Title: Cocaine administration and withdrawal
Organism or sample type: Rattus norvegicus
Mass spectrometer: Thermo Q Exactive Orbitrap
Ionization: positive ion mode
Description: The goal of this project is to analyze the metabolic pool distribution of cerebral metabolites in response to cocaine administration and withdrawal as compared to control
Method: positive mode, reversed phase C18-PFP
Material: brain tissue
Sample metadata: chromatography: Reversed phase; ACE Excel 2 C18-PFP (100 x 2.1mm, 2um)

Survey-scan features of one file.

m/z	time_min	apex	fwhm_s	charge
465.7	0.69	1.6e5	2	1
181.0	0.69	1.4e5	4	-
309.1	0.70	1.4e5	3	-
146.2	0.71	4.6e5	2	-
99.1	0.71	3.0e5	2	-
222.1	0.71	2.2e5	5	1
529.8	0.71	1.2e5	2	1
440.8	0.71	7.8e5	3	1
191.0	0.71	7.0e5	2	1
153.0	0.71	3.8e5	2	-
127.2	0.71	2.5e5	2	-
310.2	0.71	1.6e5	2	1
93.1	0.72	9.3e6	8	1
111.0	0.72	1.2e6	7	1
104.2	0.72	1.1e6	2	1
684.9	0.72	5.8e5	2	1
782.8	0.72	5.0e5	2	1
173.1	0.72	2.9e5	3	-
514.9	0.72	2.0e5	3	1
325.0	0.72	1.7e5	3	1
342.8	0.72	1.6e5	3	-
110.3	0.73	7.0e5	13	-
203.2	0.73	6.6e5	2	1
185.0	0.73	6.0e5	2	-
124.9	0.73	4.1e5	12	-
360.0	0.73	2.9e5	4	-
684.2	0.73	1.5e5	2	-
701.8	0.73	1.4e5	2	1
457.8	0.74	3.1e5	2	1
207.8	0.74	2.5e5	2	1
116.1	0.75	3.1e7	2	1
230.9	0.75	8.2e5	2	1
272.0	0.78	6.9e5	3	1
525.7	0.78	2.4e5	3	1
352.9	0.78	2.3e5	3	1
198.1	0.78	1.2e5	4	-
508.8	0.79	7.4e5	2	1
606.7	0.79	1.7e5	2	1
758.8	0.80	3.7e5	3	1
175.2	0.81	1.4e6	3	1
504.7	0.82	4.9e5	3	1
486.7	0.82	3.8e5	3	1
522.0	0.82	6.6e5	3	1
602.8	0.82	2.2e5	4	1
255.1	0.84	2.0e6	2	1
150.1	0.87	1.3e6	2	1
135.1	0.87	1.5e5	3	-
666.8	0.89	8.1e5	3	1
683.9	0.89	4.5e5	3	1
666.2	0.89	1.5e5	3	-
278.1	0.90	8.5e5	3	1
160.2	0.91	3.2e5	2	1
186.1	0.91	1.2e5	9	-
136.1	0.92	2.7e5	2	1
433.9	0.92	1.6e5	3	1
416.9	0.92	1.5e5	3	1
141.1	0.93	1.2e5	2	1
209.9	0.94	2.5e5	4	1
534.0	0.94	1.7e5	2	1
784.0	0.95	7.9e5	2	1
118.1	0.96	2.5e7	3	1
234.8	0.96	9.7e5	3	1
234.2	0.96	1.4e5	3	-
146.1	0.96	8.2e5	2	1
244.0	0.96	3.9e5	2	1
130.2	1.02	1.6e5	2	-
189.1	1.02	2.6e5	2	1
113.1	1.02	1.2e5	3	-
828.1	1.03	1.4e5	5	-
845.9	1.04	5.3e5	4	1
828.8	1.04	1.1e6	4	1
256.1	1.06	1.3e5	2	1
168.2	1.06	1.2e5	2	-
204.2	1.06	8.4e5	2	1
998.0	1.06	2.5e5	2	1
203.3	1.06	1.3e5	2	-
170.1	1.07	6.9e6	2	1
169.1	1.08	1.3e6	3	-
130.2	1.08	4.2e5	2	1
185.1	1.08	1.8e5	3	-
336.8	1.09	4.7e5	2	1
504.5	1.09	3.1e5	2	1
671.9	1.09	1.9e5	1	-
672.5	1.09	1.7e5	2	1
176.1	1.09	1.7e5	2	-
124.1	1.10	1.2e6	2	-
488.5	1.10	1.8e5	3	1
153.1	1.10	2.2e7	2	1
304.7	1.11	1.3e5	2	1
198.1	1.12	3.2e6	2	1
150.2	1.12	2.5e6	1	1
102.2	1.12	2.4e5	28	-
701.4	1.12	1.6e5	1	1
990.9	1.13	4.4e5	5	1
280.1	1.14	3.8e6	2	1
137.1	1.14	7.1e5	2	1
149.0	1.14	2.1e5	3	-
123.1	1.14	1.6e5	2	-
114.1	1.14	7.7e5	2	1
230.2	1.14	1.8e5	2	1
